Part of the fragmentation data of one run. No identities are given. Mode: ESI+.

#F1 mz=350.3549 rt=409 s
strong (>30%): 151.097
medium (5-30%): 113.133 133.087 152.098 183.215 333.302 334.300
weak (<5%): 115.089 134.096 142.093 153.099 154.978 177.130 217.142 227.240 292.154 317.162 328.252

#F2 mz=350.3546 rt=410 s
strong (>30%): 151.096 333.299
medium (5-30%): 113.133 133.086 152.098 334.307
weak (<5%): 89.057 105.068 107.066 127.147 135.092 141.160 183.212 211.206 217.144 230.163 245.738 271.267

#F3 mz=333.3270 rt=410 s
strong (>30%): 149.059 151.097
medium (5-30%): 99.049 104.983 105.033 107.073 131.088 133.087 134.086 150.064 152.097 153.100 183.203 210.124 222.112 271.150 295.162 322.735

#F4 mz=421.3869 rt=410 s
strong (>30%): 133.087 239.149
medium (5-30%): 105.034 107.074 116.059 134.092 151.097 161.129 177.112 181.188 183.210 184.216 217.034 227.242 240.154 257.188 309.193 315.211

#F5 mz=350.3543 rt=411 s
strong (>30%): 151.097
medium (5-30%): 113.132 127.146 133.086 152.098 333.302 334.301
weak (<5%): 107.070 111.120 119.088 183.212 220.105 230.151 237.180 242.198 301.153 303.233 305.947

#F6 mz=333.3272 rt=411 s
strong (>30%): 149.060 151.097
medium (5-30%): 105.033 119.092 133.085 150.063 151.063 191.167 193.080 195.135 209.059 221.194 233.083 245.072 274.167 295.053 297.705 304.259

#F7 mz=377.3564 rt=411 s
strong (>30%): 133.086 195.123
medium (5-30%): 89.061 115.048 121.029 135.095 148.089 151.094 177.112 183.210 184.218 187.153 196.124 197.127 214.920 222.969 271.261 344.274

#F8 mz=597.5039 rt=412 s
strong (>30%): 133.086 177.111 183.215 221.139 227.232 265.167 271.261 283.173 315.289 371.228 415.250
medium (5-30%): 134.090 178.116 309.190 416.246 417.252 553.430 595.241

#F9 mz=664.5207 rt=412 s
strong (>30%): 325.203 365.134 661.513
medium (5-30%): 121.073 133.087 159.139 303.126 327.283 333.292 338.122 356.202 357.190 444.756 455.381 534.257 545.218 660.512 662.382

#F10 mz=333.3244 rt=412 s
strong (>30%): 149.060
medium (5-30%): 105.033 106.039 133.087 135.116 150.062 151.097 183.214 299.253
weak (<5%): 91.054 107.071 149.086 159.116 175.116 205.002 215.101 289.712 318.133

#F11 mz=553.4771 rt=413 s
strong (>30%): 133.085 177.112 371.227
medium (5-30%): 175.101 178.117 221.139 222.142 227.239 265.163 271.261 310.194 315.294 327.196 328.209 353.213 372.230 403.340 551.328

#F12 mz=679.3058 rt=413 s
strong (>30%): 337.105 365.137
medium (5-30%): 338.103 366.140 677.476
weak (<5%): 184.073 288.228 311.196 339.104 365.029 366.318 367.144 369.223 378.948 561.781 627.333 661.463 677.406

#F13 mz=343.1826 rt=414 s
strong (>30%): 105.033 163.075
medium (5-30%): 106.036 162.974 164.079 272.156 298.179 326.263 341.269 343.183
weak (<5%): 164.116 165.075 178.075 220.102 287.271 340.217 340.738 341.417

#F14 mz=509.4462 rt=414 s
strong (>30%): 133.086 327.200
medium (5-30%): 89.061 177.114 178.110 183.211 221.136 227.208 239.152 271.264 283.177 306.737 309.192 315.287 316.295 328.209 455.348 465.378

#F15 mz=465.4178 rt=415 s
strong (>30%): 133.086 177.110 283.175
medium (5-30%): 89.060 122.108 123.083 159.124 178.119 181.196 183.133 183.211 195.125 221.144 239.150 271.264 284.178 315.274 332.197

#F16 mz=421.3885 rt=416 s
strong (>30%): 133.086 239.149
medium (5-30%): 99.115 151.096 177.112 183.210 195.121 197.095 221.135 235.097 239.122 240.150 241.153 261.237 273.177 333.209 366.326 407.331

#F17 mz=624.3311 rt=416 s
strong (>30%): 105.034 163.076 337.103
medium (5-30%): 95.017 106.038 164.078 191.082 221.117 311.253 312.267 337.202 338.109 369.133 427.175 437.233 607.236 621.370 622.398

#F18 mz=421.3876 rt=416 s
strong (>30%): 133.087 239.149
medium (5-30%): 131.086 151.096 171.135 177.112 183.206 195.123 203.182 221.136 240.150 252.172 271.009 274.223 283.244 320.211 327.254 383.192

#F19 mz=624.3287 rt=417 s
strong (>30%): 105.033 163.076 337.103
medium (5-30%): 106.035 133.084 153.098 162.084 164.081 221.117 255.236 263.240 310.183 338.111 366.170 369.127 427.359 428.162 622.428

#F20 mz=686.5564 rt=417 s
strong (>30%): 255.231 669.478
medium (5-30%): 125.100 133.086 177.112 184.087 227.130 227.202 256.235 257.252 271.261 347.250 355.281 366.151 497.366 503.306 670.478 684.387

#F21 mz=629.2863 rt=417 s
strong (>30%): 105.033 163.073 165.080 255.234 261.108 337.106
medium (5-30%): 115.078 133.093 188.101 207.120 224.000 243.150 265.166 313.110 338.101 339.103 388.321 445.381

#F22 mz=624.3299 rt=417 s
strong (>30%): 105.034 163.075 221.117
medium (5-30%): 106.037 133.086 164.079 255.235 256.236 337.106 338.111 370.132 427.168 427.362 621.440
weak (<5%): 222.124 346.239 359.188 445.363

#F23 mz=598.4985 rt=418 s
strong (>30%): 255.232 581.430
medium (5-30%): 221.136 256.234 299.260 415.255 553.435 582.428 596.440
weak (<5%): 165.169 169.125 177.109 192.076 223.124 284.182 315.292 416.892 557.224

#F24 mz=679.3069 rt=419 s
strong (>30%): 337.104 365.135
medium (5-30%): 338.110 366.140 677.491
weak (<5%): 125.099 133.087 163.075 194.791 267.187 339.114 341.200 367.144 368.155 370.240 396.252 658.251 677.439

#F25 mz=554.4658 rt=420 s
strong (>30%): 255.232 537.399
medium (5-30%): 95.084 133.084 175.106 177.112 256.239 269.243 282.122 327.203 338.111 371.226 383.186 510.341 537.508 538.401 539.391 552.352

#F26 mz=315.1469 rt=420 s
strong (>30%): 105.033 149.060
medium (5-30%): 150.063 151.063 171.119 201.160 216.179 229.226 232.210 245.224 273.082 274.170 279.203 293.028 295.285 297.253 312.365 313.358

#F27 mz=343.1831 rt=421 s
strong (>30%): 105.033 163.075
medium (5-30%): 164.078
weak (<5%): 95.081 106.034 118.088 121.099 132.104 135.117 165.082 177.061 201.152 203.108 223.150 279.190 282.128 285.064 323.177

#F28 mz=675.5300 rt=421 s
strong (>30%): 337.105 365.135
medium (5-30%): 133.086 177.112 338.109 366.138
weak (<5%): 149.060 163.828 243.097 343.153 360.182 497.361 619.044 656.349 657.408 672.445 673.443 673.459

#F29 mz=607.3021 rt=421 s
strong (>30%): 105.033 163.075
medium (5-30%): 99.043 111.118 133.085 134.094 155.107 164.080 221.115 227.124 247.211 249.194 282.779 287.908 323.181 428.184 508.294 605.398

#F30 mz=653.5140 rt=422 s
strong (>30%): 337.105
medium (5-30%): 133.084 338.108 339.112 365.135
weak (<5%): 102.064 117.095 125.092 166.088 177.113 311.257 312.269 337.150 366.140 644.949 645.443 645.960 647.924

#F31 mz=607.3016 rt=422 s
strong (>30%): 105.034 163.076 221.119
medium (5-30%): 102.068 106.037 111.120 164.078 208.071 222.115 254.142 267.193 285.286 366.139 429.369 445.367 481.773 594.674 605.361

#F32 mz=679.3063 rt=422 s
strong (>30%): 337.104 365.136
medium (5-30%): 338.105 339.106 366.140 367.142
weak (<5%): 117.077 133.079 204.772 227.125 365.915 416.174 425.518 570.361 645.464 675.465 677.402 677.452

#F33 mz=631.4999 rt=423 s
strong (>30%): 629.235
medium (5-30%): 261.110 262.112 287.090 337.105 409.126 410.131 507.201 622.936
weak (<5%): 133.086 177.108 338.102 411.126 508.195 509.202 623.441 626.432 629.489

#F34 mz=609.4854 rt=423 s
strong (>30%): 133.086 163.075 177.110 221.117 395.367 600.928 603.401
medium (5-30%): 105.035 124.083 145.101 146.095 267.154 285.279 421.241 577.406 601.428 603.907 607.319

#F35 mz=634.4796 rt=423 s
strong (>30%): 631.237 631.446 631.954 632.449
medium (5-30%): 109.099 127.076 131.070 133.086 155.102 174.073 283.181 337.100 355.332 472.333 622.932 623.443 623.916 632.955

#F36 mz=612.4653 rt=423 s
strong (>30%): 395.370 609.439 609.939 610.442
medium (5-30%): 111.075 133.088 177.109 221.139 265.166 333.187 337.103 377.224 396.373 600.922 601.425 603.404 610.885 610.937

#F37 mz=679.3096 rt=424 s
strong (>30%): 337.105 365.136
medium (5-30%): 338.108 366.138
weak (<5%): 155.127 173.120 187.150 199.145 210.109 271.248 337.969 353.341 357.900 367.140 387.241 677.345 677.393 677.460

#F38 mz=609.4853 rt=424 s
strong (>30%): 102.066 133.085 163.075 177.114 199.124 221.122 252.169 267.157 325.205 336.246 369.137 395.367 396.373 527.431 531.379 600.919
medium (5-30%): 349.893 601.421

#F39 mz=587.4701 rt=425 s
strong (>30%): 133.088 134.088 151.038 289.166 317.180 337.161 347.253 393.317 415.813 435.219 457.332 482.297 537.373 578.911 579.409 579.924 581.395 584.311

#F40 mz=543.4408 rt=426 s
strong (>30%): 534.883 535.384 537.365
medium (5-30%): 102.066 124.080 133.086 178.120 221.139 289.167 328.264 337.106 421.244 436.775 526.375 535.888 536.383 537.858 540.447

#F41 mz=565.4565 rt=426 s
strong (>30%): 556.897 557.392 559.368
medium (5-30%): 102.067 124.077 177.115 252.165 261.110 286.279 298.193 327.769 329.297 333.187 365.136 415.780 465.265 516.178 559.881

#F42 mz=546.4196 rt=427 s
strong (>30%): 534.886 535.387 543.397 543.899 544.399
medium (5-30%): 133.085 217.099 285.279 295.690 333.185 337.106 428.258 457.305 535.888 537.361 537.864 538.371 544.908

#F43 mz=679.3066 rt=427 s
strong (>30%): 337.105 365.135
medium (5-30%): 338.106 366.138 367.144 677.348 677.475
weak (<5%): 133.090 163.002 165.100 185.111 405.703 505.331 509.590 557.413 607.023 629.915 660.573

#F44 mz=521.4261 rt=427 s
strong (>30%): 512.870 513.374 515.348
medium (5-30%): 133.085 177.110 375.199 414.762 417.235 513.872 514.366 515.852
weak (<5%): 221.140 285.283 393.793 406.250 421.236 491.364 504.865

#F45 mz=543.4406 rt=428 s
strong (>30%): 525.379 534.886 535.389 537.367
medium (5-30%): 117.092 133.088 177.110 221.141 228.189 243.149 262.196 295.691 510.008 520.465 533.904 535.884 537.863 541.401

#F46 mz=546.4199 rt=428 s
strong (>30%): 227.124 337.104 534.884 535.385 537.362 543.400 543.898 544.398
medium (5-30%): 133.086 144.076 174.073 279.237 350.209 515.356 529.361 535.880 537.860 538.867

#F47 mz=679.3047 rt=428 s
strong (>30%): 337.104 365.136
medium (5-30%): 338.110 366.138 557.406 677.354
weak (<5%): 121.104 164.080 177.119 231.132 281.110 299.069 345.147 416.308 630.759 666.407 676.419 677.459

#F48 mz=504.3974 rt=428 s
strong (>30%): 493.337 493.838 501.849 502.351 502.852
medium (5-30%): 133.087 177.113 197.229 199.130 221.136 243.155 289.166 298.178 309.192 395.734 406.248 494.340 501.311

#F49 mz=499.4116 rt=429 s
strong (>30%): 490.858 491.359 493.335
medium (5-30%): 133.085 177.111 188.109 333.187 384.229 392.748 393.254 395.225 419.225 491.858 492.361 493.836
weak (<5%): 285.280 494.343 497.360

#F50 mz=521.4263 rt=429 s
strong (>30%): 512.870 513.376
medium (5-30%): 97.104 102.071 133.087 161.091 166.088 219.126 287.213 295.699 349.770 414.766 421.247 479.807 513.871 514.365 515.355 515.850

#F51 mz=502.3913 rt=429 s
strong (>30%): 490.859 491.359 493.337 493.837 499.370 499.872
medium (5-30%): 133.087 177.114 221.139 232.127 392.750 395.229 395.726 491.861 492.368 494.340 500.377 500.876

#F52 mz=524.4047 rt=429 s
strong (>30%): 512.872 513.376 515.853 521.387 521.884
medium (5-30%): 107.081 133.085 199.124 365.132 418.302 501.313 513.878 514.878 515.348 516.856 521.536 522.385 522.878

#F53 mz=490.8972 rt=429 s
strong (>30%): 133.087 136.081 143.106 177.112 241.255 243.142 265.162 285.284 329.305 352.247 384.235 392.746 393.256 393.818 395.221 476.329 482.344 488.840

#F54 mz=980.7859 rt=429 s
strong (>30%): 123.045 177.123 182.104 217.194 239.150 261.118 293.232 321.925 581.287 611.278 631.383 646.313 666.456 783.447 944.304 963.694 964.677 978.619

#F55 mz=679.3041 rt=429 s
strong (>30%): 337.105 365.136 366.140
medium (5-30%): 338.108 367.143
weak (<5%): 87.044 95.087 125.096 207.111 278.035 409.318 677.352

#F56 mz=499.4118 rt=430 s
strong (>30%): 490.860 493.331
medium (5-30%): 102.068 213.048 231.163 305.741 328.255 350.775 395.218 457.281 482.377 482.853 490.355 491.359 491.855 492.358 493.840 496.335

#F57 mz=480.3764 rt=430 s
strong (>30%): 468.845 469.346 469.847 471.324 471.826 477.359 477.860
medium (5-30%): 133.084 166.086 177.111 254.139 362.224 370.732 371.245 373.212 460.335 472.323 478.365

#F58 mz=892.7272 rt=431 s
strong (>30%): 133.086 177.114 875.629 876.636
medium (5-30%): 88.979 117.088 131.070 219.120 221.138 309.186 329.304 353.224 529.315 743.561 755.738 795.550 877.636 890.616

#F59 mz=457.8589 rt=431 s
strong (>30%): 446.831 447.332 449.309 449.813
medium (5-30%): 133.086 177.110 210.117 254.141 333.188 340.211 348.727 351.203 438.318 447.835 450.311 455.348 455.844 456.345

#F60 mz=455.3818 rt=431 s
strong (>30%): 446.831 447.330 449.311 449.812
medium (5-30%): 133.086 144.077 221.142 254.146 325.292 329.301 340.207 340.713 348.722 351.201 438.320 438.826 447.835 450.317

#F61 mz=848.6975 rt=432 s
strong (>30%): 177.112 285.277 831.603 832.606
medium (5-30%): 133.086 219.122 221.140 291.169 329.310 353.214 373.329 479.382 529.326 530.316 573.352 589.479 788.592 833.606

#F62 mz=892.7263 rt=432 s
strong (>30%): 117.089 133.084 157.092 220.128 232.037 243.127 269.068 285.276 310.215 327.168 349.209 365.227 371.228 383.334 420.211 795.542 875.625 876.650

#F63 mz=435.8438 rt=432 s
strong (>30%): 427.296 427.800
medium (5-30%): 133.085 233.067 298.176 318.196 318.700 329.187 340.208 399.330 401.354 416.802 417.333 424.821 425.317 425.820 428.301 433.331

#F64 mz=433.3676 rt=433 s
strong (>30%): 424.820 425.316 427.299 427.795
medium (5-30%): 95.085 133.086 177.115 210.118 308.141 318.194 327.212 329.694 369.292 413.291 416.306 416.821 417.331 425.825

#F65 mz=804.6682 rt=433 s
strong (>30%): 133.086 177.113 787.579 788.584
medium (5-30%): 127.143 221.143 265.161 266.171 285.279 309.197 310.192 311.189 329.304 365.133 373.325 547.408 789.581 790.574

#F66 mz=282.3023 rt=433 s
strong (>30%): 114.091 128.106 247.242 265.252
medium (5-30%): 97.100 109.101 111.082 111.118 121.102 123.117 125.096 135.117 142.122 149.134 153.126 163.150 248.247 266.257

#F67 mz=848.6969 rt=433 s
strong (>30%): 133.088 177.111 277.217 285.275 454.257 551.302 624.761 785.407 831.605 832.608
medium (5-30%): 105.068 107.083 227.131 230.151 300.187 337.114 404.939 505.325

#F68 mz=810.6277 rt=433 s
strong (>30%): 806.616 807.610
medium (5-30%): 95.085 125.063 133.083 184.077 267.105 307.273 337.183 353.265 433.300 442.261 579.342 635.767 668.219 789.502 789.584 808.622

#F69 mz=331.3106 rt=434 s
strong (>30%): 149.060
medium (5-30%): 105.033 123.116 150.063 239.237 257.246 313.275
weak (<5%): 95.084 99.117 101.057 106.033 109.103 115.078 125.131 133.083 240.246 314.278 315.278

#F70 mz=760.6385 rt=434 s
strong (>30%): 743.553 744.552
medium (5-30%): 133.086 177.113 197.230 221.137 285.277 309.193 329.304 337.107 449.303 485.294 745.557
weak (<5%): 161.116 241.259 483.338 523.416 547.326

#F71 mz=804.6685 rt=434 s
strong (>30%): 133.084 285.280 787.583 788.580
medium (5-30%): 95.046 134.094 177.112 223.141 241.168 305.255 307.231 321.194 362.254 365.134 486.311 687.579 743.558 801.497

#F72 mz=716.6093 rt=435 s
strong (>30%): 699.525
medium (5-30%): 133.086 173.151 177.113 221.138 265.163 283.266 285.280 329.304 330.312 503.304 700.530 701.536
weak (<5%): 222.140 283.172 353.215 568.448 655.507

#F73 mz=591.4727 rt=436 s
strong (>30%): 411.363
medium (5-30%): 412.365 413.373 429.371
weak (<5%): 107.049 135.113 145.098 147.116 215.145 236.101 245.230 249.163 254.197 365.134 399.244 430.375 589.358 589.431

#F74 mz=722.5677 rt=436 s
strong (>30%): 283.264 381.105 702.540 718.561 719.563 720.971
medium (5-30%): 105.073 133.086 166.126 195.102 265.169 286.204 299.207 332.244 395.270 521.348 541.409 592.364

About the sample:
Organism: Homo sapiens
Mass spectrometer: maXis
This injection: material: skin swab
Project: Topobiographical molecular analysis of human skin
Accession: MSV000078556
